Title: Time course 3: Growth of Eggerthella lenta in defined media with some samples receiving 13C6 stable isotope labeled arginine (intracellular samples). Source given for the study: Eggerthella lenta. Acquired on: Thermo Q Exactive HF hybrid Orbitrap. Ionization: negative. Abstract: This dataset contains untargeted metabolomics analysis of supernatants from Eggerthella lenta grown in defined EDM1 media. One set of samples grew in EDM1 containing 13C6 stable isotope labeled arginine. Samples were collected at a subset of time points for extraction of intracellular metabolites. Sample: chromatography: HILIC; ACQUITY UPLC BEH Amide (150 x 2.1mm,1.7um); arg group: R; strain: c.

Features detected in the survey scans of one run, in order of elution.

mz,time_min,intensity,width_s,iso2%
329.0034,8.20,2.6e4,5,-
412.0877,8.20,2.6e4,3,-
335.0390,8.20,2.4e4,4,-
267.9528,8.20,2.2e4,5,-
354.0242,8.20,2.2e4,3,-
184.8898,8.20,2.2e4,6,-
85.0044,8.20,2.2e4,5,-
158.9391,8.20,2.1e4,6,-
325.9564,8.20,2.1e4,6,-
64.7453,8.20,2.1e4,3,-
156.9760,8.20,2.0e4,4,-
256.0860,8.20,1.9e4,4,-
174.9864,8.20,1.8e4,3,-
113.9414,8.20,1.7e4,9,-
68.0142,8.20,1.7e4,17,-
546.0624,8.20,1.7e4,4,-
373.9851,8.20,1.7e4,6,-
212.0179,8.20,1.7e4,18,-
63.9926,8.20,1.6e4,6,-
389.0062,8.20,1.6e4,6,-
192.8904,8.20,1.5e4,14,-
98.9542,8.20,1.5e4,4,-
287.9359,8.20,1.5e4,4,-
468.1194,8.20,1.5e4,3,-
103.0401,8.20,1.4e4,22,-
101.0244,8.20,1.4e4,43,-
189.8890,8.20,1.4e4,9,-
394.9546,8.20,1.4e4,6,-
427.0037,8.20,1.3e4,7,-
257.8568,8.20,1.3e4,37,-
422.0124,8.20,1.3e4,6,-
245.9207,8.20,1.3e4,6,-
215.9813,8.20,1.2e4,8,-
215.9495,8.20,1.2e4,4,-
249.9421,8.21,5.2e4,5,-
216.0281,8.21,3.8e4,4,-
101.9415,8.21,2.1e4,7,-
243.9238,8.21,1.9e4,6,-
275.9694,8.21,1.7e4,3,-
214.0389,8.21,1.7e4,5,-
165.0192,8.21,1.7e4,6,-
246.9276,8.21,1.3e4,9,-
371.0921,8.21,1.2e4,4,-
233.1547,8.23,1.6e4,9,-
221.9029,8.24,3.2e4,9,-
234.9350,8.24,2.0e4,6,-
204.9321,8.24,1.9e4,9,-
270.9429,8.24,1.7e4,6,-
236.9522,8.24,1.7e4,9,-
212.1336,8.24,1.6e4,9,-
265.9819,8.25,1.6e4,6,-
316.9095,8.28,3.4e4,21,-
263.9816,8.28,3.0e4,11,-
331.9690,8.28,2.1e4,7,-
143.9156,8.28,1.9e4,22,-
229.8745,8.28,1.6e4,18,-
238.9132,8.28,1.4e4,8,-
285.9634,8.29,3.7e4,7,-
159.0776,8.29,3.4e4,4,-
61.9792,8.29,2.9e4,25,-
144.8916,8.29,2.4e4,14,-
137.0357,8.29,2.3e4,28,-
294.8312,8.29,2.2e4,19,-
240.8711,8.29,2.1e4,19,-
91.0006,8.29,1.9e4,5,-
353.9510,8.29,1.9e4,7,-
312.9564,8.29,1.9e4,6,-
234.8724,8.29,1.6e4,21,-
165.0226,8.29,1.5e4,51,-
101.9809,8.29,1.5e4,20,-
242.8732,8.29,1.4e4,16,-
212.0198,8.29,1.4e4,10,-
159.9392,8.30,1.9e4,19,-
142.9818,8.30,1.2e4,31,-
237.8714,8.31,1.5e4,19,-
128.0717,8.31,1.2e4,30,-
111.0201,8.32,1.2e5,6,-
177.9032,8.32,9.6e4,19,-
223.9088,8.32,8.2e4,19,-
119.9470,8.32,7.5e4,19,-
273.8913,8.32,7.5e4,21,-
197.9633,8.32,5.9e4,19,-
219.9553,8.32,5.6e4,4,-
91.0198,8.32,5.5e4,13,-
115.9440,8.32,4.8e4,20,-
135.8948,8.32,3.6e4,20,-
61.9971,8.32,3.1e4,11,-
199.8511,8.32,3.0e4,21,-
146.9981,8.32,2.7e4,17,-
156.9473,8.32,1.8e4,3,-
349.8677,8.32,1.8e4,17,-
212.1311,8.32,1.5e4,23,-
174.8872,8.32,1.5e4,20,-
221.9556,8.32,1.3e4,3,-
128.0615,8.32,1.2e4,13,-
173.0932,8.33,4.7e4,3,-
144.8928,8.33,1.6e4,14,-
245.1144,8.35,2.2e4,3,-
132.9002,8.35,1.4e4,19,-
115.9245,8.36,3.7e4,10,-
